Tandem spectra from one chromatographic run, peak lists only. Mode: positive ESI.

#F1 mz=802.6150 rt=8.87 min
137.063 132
147.117 106
165.090 150
184.075 682
203.182 102
231.173 146
277.179 839
278.189 110
279.193 365
293.208 203
295.191 210
439.346 129
643.516 102
679.530 119
703.523 297
704.516 101
721.538 999
722.547 620

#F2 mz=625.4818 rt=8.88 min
175.147 37
189.163 124
217.158 80
235.170 66
271.205 42
317.209 38
407.334 28
413.979 35
415.977 36
455.988 42
475.996 40
477.990 68
540.008 177
541.006 50
558.015 59
622.028 999
623.031 301
625.482 175

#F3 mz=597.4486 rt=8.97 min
133.101 8
149.133 7
187.149 8
190.060 13
203.068 27
257.112 8
270.120 12
411.362 240
412.365 69
443.347 58
444.352 21
469.363 14
473.350 8
487.378 57
488.377 14
554.436 16
579.439 11
597.449 999

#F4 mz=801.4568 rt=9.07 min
184.073 75
432.156 24
472.148 73
473.156 39
492.174 80
522.184 30
533.255 491
534.259 138
592.266 360
593.275 999
594.274 326
595.282 60
801.458 411

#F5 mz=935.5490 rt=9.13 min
520.241 161
552.235 178
553.234 175
578.292 184
592.264 146
593.277 179
607.257 448
608.252 151
624.252 150
638.274 148
657.250 405
915.522 154
916.538 159
917.534 198
918.542 200
919.544 212
933.525 295
935.550 999

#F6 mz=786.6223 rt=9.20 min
137.058 87
165.091 999
166.093 78
184.073 60
199.113 49
203.106 80
217.124 41
231.173 39
249.185 68
277.181 369
278.185 61
295.191 82
427.356 85
429.373 114
687.541 78
688.541 46
705.544 331
706.548 210

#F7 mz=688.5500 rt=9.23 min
111.046 67
135.116 42
163.112 70
181.122 999
182.125 118
183.137 49
231.102 44
273.184 30
283.170 26
301.180 271
302.184 51
319.189 85
329.175 27
403.352 29
427.359 26
565.459 38
607.475 27
625.477 48

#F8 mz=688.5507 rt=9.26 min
111.044 99
137.060 49
163.112 82
177.128 51
181.122 999
182.125 86
183.139 177
205.122 53
231.101 107
273.185 102
283.168 66
301.180 739
302.184 168
307.299 41
319.192 163
320.196 39
329.173 46
347.183 46

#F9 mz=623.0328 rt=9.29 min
289.944 88
329.955 59
331.954 128
333.950 90
351.965 78
353.954 79
393.972 264
413.978 94
415.969 148
437.341 443
455.989 216
457.985 68
475.992 209
477.990 426
540.005 895
541.012 123
558.018 299
623.031 999

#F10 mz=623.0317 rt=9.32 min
211.094 78
289.945 79
331.952 142
351.961 106
354.950 58
393.971 245
413.980 139
415.973 75
437.338 121
455.990 203
457.983 66
475.994 274
477.991 388
540.007 927
541.013 73
558.016 259
559.015 55
623.033 999

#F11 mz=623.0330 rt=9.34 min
269.938 62
291.941 58
331.953 131
351.963 133
391.979 55
393.973 264
395.966 59
413.977 200
415.973 159
455.988 254
457.984 97
475.994 160
477.990 351
478.973 63
540.006 999
541.010 108
558.015 319
623.032 872

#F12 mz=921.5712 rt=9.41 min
551.268 107
565.248 126
591.260 202
592.260 150
593.258 166
625.265 999
626.272 331
627.270 116
642.269 164
643.279 511
644.280 236
659.286 102
679.281 102
901.551 194
902.546 114
903.559 123
919.556 387
921.570 318

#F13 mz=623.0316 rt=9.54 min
267.939 46
289.943 67
331.955 83
351.960 99
352.944 50
371.970 47
373.964 61
393.970 249
413.979 148
415.972 77
416.970 51
455.988 155
475.995 197
477.990 369
540.005 999
541.004 117
558.016 193
623.029 726

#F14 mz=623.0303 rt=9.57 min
125.993 61
291.935 73
331.957 84
333.948 92
351.957 68
373.964 78
393.970 276
395.969 62
413.977 154
415.975 147
455.987 149
475.999 185
477.986 215
540.007 999
541.006 113
558.017 393
620.480 64
623.031 978

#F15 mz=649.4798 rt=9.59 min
95.042 18
186.069 18
204.112 142
205.120 40
205.162 21
222.121 23
244.109 19
251.236 24
257.112 37
285.144 19
423.369 30
468.358 322
469.359 118
470.363 40
495.263 42
646.515 45
647.453 23
649.479 999

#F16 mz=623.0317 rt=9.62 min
125.992 89
245.934 76
329.959 78
331.955 211
349.964 77
351.955 74
393.970 222
395.965 85
413.975 191
415.970 103
455.989 233
475.991 306
477.990 363
540.004 999
541.009 165
558.017 400
621.440 82
623.033 949

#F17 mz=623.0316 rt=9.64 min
264.269 109
289.943 136
292.925 112
329.956 85
331.954 142
353.954 79
373.968 76
393.971 266
413.971 136
415.977 113
455.991 222
475.992 253
477.990 470
478.990 102
540.006 953
541.008 134
558.011 295
623.034 999

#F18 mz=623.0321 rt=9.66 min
204.978 76
209.977 76
287.951 97
331.961 94
353.965 100
373.960 91
393.974 162
395.967 81
413.979 113
415.979 117
455.993 121
475.995 242
477.985 304
478.983 109
540.008 999
541.007 162
558.015 374
623.033 889

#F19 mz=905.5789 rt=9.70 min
533.252 48
567.258 359
568.265 164
579.215 87
593.275 160
594.276 60
607.249 84
626.273 365
627.281 999
628.287 347
629.284 74
631.250 208
885.546 75
886.554 59
901.574 52
902.555 62
903.562 95
905.577 771

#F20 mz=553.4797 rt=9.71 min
101.061 62
222.158 70
225.231 63
226.214 137
249.265 61
254.251 261
271.280 74
281.285 75
282.277 209
283.284 65
298.349 80
299.348 80
310.315 96
327.346 70
429.313 93
550.623 570
551.638 279
553.484 999

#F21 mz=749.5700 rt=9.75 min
169.082 72
195.002 131
195.103 113
215.179 90
234.221 149
267.204 73
309.200 68
311.216 89
411.365 81
423.358 122
437.342 417
438.338 186
486.385 106
731.551 999
732.565 299
733.564 199
747.566 72
749.566 274

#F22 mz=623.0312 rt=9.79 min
245.937 78
287.944 92
289.939 127
331.954 157
351.953 89
353.958 117
373.956 75
393.970 293
413.976 176
415.971 110
455.988 239
457.990 167
475.997 218
477.989 364
478.986 82
540.006 999
558.018 207
623.033 850

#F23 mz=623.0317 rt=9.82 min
287.944 92
291.940 146
331.951 72
351.960 122
393.969 356
395.969 94
413.985 91
415.972 121
455.983 197
456.993 108
476.000 147
477.992 310
478.985 92
540.007 680
541.004 216
558.016 299
559.020 93
623.035 999

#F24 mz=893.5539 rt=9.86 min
538.238 25
539.242 999
540.247 320
541.245 91
583.231 33
614.247 28
615.256 182
616.262 82
617.269 21
893.556 155

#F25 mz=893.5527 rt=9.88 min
539.241 999
540.244 388
541.248 62
583.227 31
615.258 167
616.264 46
893.553 137

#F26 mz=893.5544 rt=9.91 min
539.240 999
540.244 339
541.247 41
583.226 26
614.250 21
615.256 119
616.259 52
893.554 112

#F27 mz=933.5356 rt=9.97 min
167.109 76
371.111 71
481.238 70
491.224 76
545.215 143
546.227 87
573.201 104
574.223 103
591.244 70
605.238 999
606.241 304
607.288 83
628.233 97
635.284 98
659.279 89
708.307 75
915.531 77
933.540 246

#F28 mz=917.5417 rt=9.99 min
474.206 232
506.224 274
507.231 194
529.218 196
533.220 345
534.227 974
535.230 434
562.248 203
589.231 171
592.259 180
620.259 798
621.265 411
625.265 233
691.314 248
899.527 270
900.522 189
901.538 183
917.548 999

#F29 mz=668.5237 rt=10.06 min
163.111 581
189.161 173
191.178 110
243.101 110
313.175 119
339.156 135
469.359 114
496.379 93
539.376 97
540.380 103
579.474 247
580.477 162
605.459 999
606.458 389
607.452 115
622.038 140
623.474 322
624.476 151

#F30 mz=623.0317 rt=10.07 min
125.988 87
133.103 89
331.949 97
333.955 111
373.954 87
393.971 522
413.972 93
415.973 174
416.952 90
455.980 151
475.990 240
477.989 450
539.382 102
540.006 999
541.013 109
558.026 107
605.448 139
623.027 649

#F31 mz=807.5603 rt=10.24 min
111.118 46
139.141 36
147.119 60
153.127 82
169.200 34
173.099 38
198.128 35
353.306 57
355.319 38
389.344 35
429.318 53
453.346 45
511.288 159
512.290 46
551.318 103
552.349 34
631.514 62
807.556 999

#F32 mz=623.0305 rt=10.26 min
206.972 112
289.941 144
291.938 125
331.956 197
351.965 154
373.963 163
393.967 182
415.979 166
455.987 163
457.985 126
458.982 111
475.995 171
477.991 409
540.007 851
558.019 310
620.502 155
621.504 140
623.034 999

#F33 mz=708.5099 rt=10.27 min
383.137 26
423.364 98
424.367 31
439.202 196
440.208 44
495.265 999
496.268 274
497.271 51
551.328 934
552.331 336
553.334 46
607.390 730
608.393 275
609.397 72
663.452 374
664.457 194
665.455 55

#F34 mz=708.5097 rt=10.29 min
383.139 23
439.203 184
440.206 42
495.265 950
496.269 276
497.271 52
551.327 999
552.331 323
553.333 68
607.390 779
608.393 317
609.396 65
663.452 452
664.455 217
665.459 55

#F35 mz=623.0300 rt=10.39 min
287.951 108
290.925 140
331.951 159
351.963 132
393.967 211
395.968 124
411.985 120
413.971 124
415.971 134
455.975 180
457.989 159
476.005 166
477.995 327
478.991 110
540.005 999
541.013 249
558.013 329
623.028 612

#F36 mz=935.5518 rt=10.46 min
465.226 198
476.256 124
493.228 110
503.243 522
504.250 282
505.256 112
534.261 523
535.260 191
551.238 103
551.266 124
552.243 153
579.258 652
580.261 255
607.252 122
638.273 478
639.279 176
917.542 101
935.553 999

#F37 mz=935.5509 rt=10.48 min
476.260 282
493.226 175
503.243 392
504.248 401
505.248 165
534.260 762
535.267 329
551.224 157
551.250 176
552.244 196
565.243 165
579.259 933
580.263 376
607.250 245
638.274 729
639.273 216
667.278 179
935.554 999

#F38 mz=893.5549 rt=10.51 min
538.226 28
538.260 25
539.242 999
540.242 397
541.245 62
542.233 78
555.241 24
583.226 47
610.239 26
611.246 99
612.253 64
613.253 32
615.256 336
616.257 163
889.560 69
890.542 60
890.598 26
893.555 237

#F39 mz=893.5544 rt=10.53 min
539.241 999
540.242 361
541.248 87
542.249 41
551.264 20
583.233 45
614.252 35
615.256 277
616.264 141
893.550 281

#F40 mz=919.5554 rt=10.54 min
477.262 172
491.247 128
506.268 190
518.230 131
535.238 136
536.239 154
563.264 295
564.269 127
578.287 599
579.290 230
591.261 227
604.264 186
622.278 360
623.278 148
651.280 117
901.544 310
902.554 240
919.556 999

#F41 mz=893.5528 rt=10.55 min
538.243 28
539.240 999
540.241 408
541.250 51
570.272 26
583.228 53
611.296 20
614.257 26
615.258 266
616.258 92
617.275 42
893.552 314

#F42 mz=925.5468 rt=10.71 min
527.205 210
539.238 228
542.230 703
543.232 239
551.247 152
555.231 214
569.248 136
593.258 143
597.247 262
627.254 315
628.260 435
629.271 146
657.261 166
679.316 144
907.535 352
908.529 302
909.544 147
925.540 999

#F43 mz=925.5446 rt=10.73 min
527.200 419
528.205 157
539.237 243
541.217 279
542.229 905
543.230 340
551.238 197
555.237 228
570.254 160
584.265 151
597.249 444
598.252 267
627.260 508
628.262 999
629.264 415
907.540 476
908.540 221
925.546 910

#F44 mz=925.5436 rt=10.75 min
527.206 353
528.202 171
538.222 152
539.238 164
542.227 840
543.226 260
551.241 364
552.241 200
570.252 177
597.244 356
598.249 137
627.258 451
628.261 497
629.259 337
657.254 135
907.529 314
908.538 285
925.542 999

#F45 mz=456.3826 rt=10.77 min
105.069 15
127.109 17
143.087 14
185.129 13
187.033 21
190.088 507
191.092 93
192.092 30
197.062 14
245.153 21
319.271 14
456.383 999

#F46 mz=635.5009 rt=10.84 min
149.126 26
213.162 20
445.349 31
546.171 21
617.491 999
618.492 406
619.498 59
633.510 20
635.502 328

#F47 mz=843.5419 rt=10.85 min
149.101 30
241.119 33
257.159 30
279.167 30
396.284 30
491.200 70
503.242 447
504.242 141
521.253 153
522.252 32
530.344 28
564.235 49
565.246 999
566.246 501
567.239 44
594.133 30
700.575 38
843.552 39

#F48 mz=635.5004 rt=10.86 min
124.069 21
145.103 26
181.057 22
191.177 25
209.154 21
233.199 21
282.275 23
310.316 22
327.319 22
445.354 27
446.356 35
617.492 999
618.490 441
619.385 25
619.496 75
635.507 246

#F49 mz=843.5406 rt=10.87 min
177.166 27
227.196 25
275.162 25
338.344 25
492.225 24
503.242 412
504.249 284
505.239 41
521.259 121
522.270 54
523.255 25
564.234 25
564.971 29
565.245 999
566.248 432
567.258 50
765.526 24
843.542 30

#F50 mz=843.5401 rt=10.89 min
167.112 43
237.012 33
366.288 27
478.294 22
491.205 26
503.180 21
503.246 545
504.248 230
505.232 29
521.257 132
522.259 45
524.241 21
538.248 21
565.244 999
566.247 509
567.254 80
843.542 79

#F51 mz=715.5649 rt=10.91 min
109.105 50
153.053 42
191.138 43
191.173 40
195.004 155
244.163 42
273.231 72
281.248 38
293.210 932
294.211 125
295.250 39
423.352 45
433.304 77
445.340 69
523.469 73
713.426 43
713.547 39
715.569 999

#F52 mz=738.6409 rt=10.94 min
95.085 61
145.103 78
206.094 67
231.171 87
271.225 155
311.274 82
395.333 68
420.311 62
423.363 999
424.362 288
425.361 90
523.481 94
524.484 68
563.518 69
717.565 63
735.585 77
736.599 62
738.632 126

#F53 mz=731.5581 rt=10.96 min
147.080 73
147.118 48
184.070 155
195.003 77
203.100 50
236.205 49
265.174 46
384.387 56
407.367 49
422.356 50
431.318 129
433.308 102
434.295 55
475.311 199
477.345 46
679.622 50
689.550 46
731.559 999

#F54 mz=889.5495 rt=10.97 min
505.217 25
533.218 188
534.223 69
551.215 38
552.227 29
561.205 60
562.208 28
575.266 36
592.266 41
593.237 999
594.246 260
595.244 80
609.275 41
610.237 57
611.247 480
612.252 156
613.256 33
887.570 222

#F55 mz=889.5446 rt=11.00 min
505.225 48
518.231 51
533.215 256
534.218 64
561.207 64
575.253 63
592.267 91
593.237 999
594.238 524
595.241 92
610.243 104
611.249 324
612.240 123
613.265 50
871.574 62
885.557 112
886.552 144
887.557 273

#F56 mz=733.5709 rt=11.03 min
184.071 82
187.147 72
194.998 94
288.163 49
291.214 50
293.210 999
294.215 332
297.220 49
433.304 56
437.348 79
484.386 57
575.308 52
589.507 48
666.565 55
715.569 504
716.566 195
731.560 65
733.565 122

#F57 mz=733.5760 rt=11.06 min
112.126 53
141.087 52
163.147 49
184.074 111
185.075 50
195.003 123
293.210 999
294.213 213
433.223 48
460.345 43
483.374 44
665.557 59
673.545 44
701.547 47
715.561 258
716.571 160
717.565 89
733.566 228

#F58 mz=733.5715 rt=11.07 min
97.068 59
121.103 50
143.104 50
157.128 48
175.143 43
191.178 61
195.004 58
209.109 42
254.219 42
281.229 61
293.208 999
294.213 75
423.365 49
663.547 84
664.549 66
715.566 340
716.554 80
717.566 104

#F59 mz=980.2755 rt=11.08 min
167.057 223
221.082 179
225.046 309
239.094 837
281.050 152
299.061 999
300.061 197
301.059 206
355.072 642
356.068 185
357.065 184
359.027 732
360.032 262
415.038 230
429.087 304
430.089 168
431.082 149
503.101 235

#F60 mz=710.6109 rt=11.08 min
96.090 48
149.131 47
175.110 50
187.148 53
205.133 54
292.228 48
307.190 56
310.318 49
423.365 84
435.329 57
437.342 999
438.343 398
439.196 69
439.347 85
495.260 126
550.398 51
607.392 146
608.391 48

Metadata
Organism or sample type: Atta texana
Mass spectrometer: maXis
Study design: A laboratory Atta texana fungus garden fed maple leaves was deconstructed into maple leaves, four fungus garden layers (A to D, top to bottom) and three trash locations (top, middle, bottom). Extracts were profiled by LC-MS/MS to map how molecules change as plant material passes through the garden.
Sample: setting: trash location TB; method: C18 reversed phase LC, maXis Q-TOF, ESI positive; extract: dichloromethane-methanol (2:1); material: ant trash material
Title: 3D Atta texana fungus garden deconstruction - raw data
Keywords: Atta texana, Fungus-growing Atta texana
MassIVE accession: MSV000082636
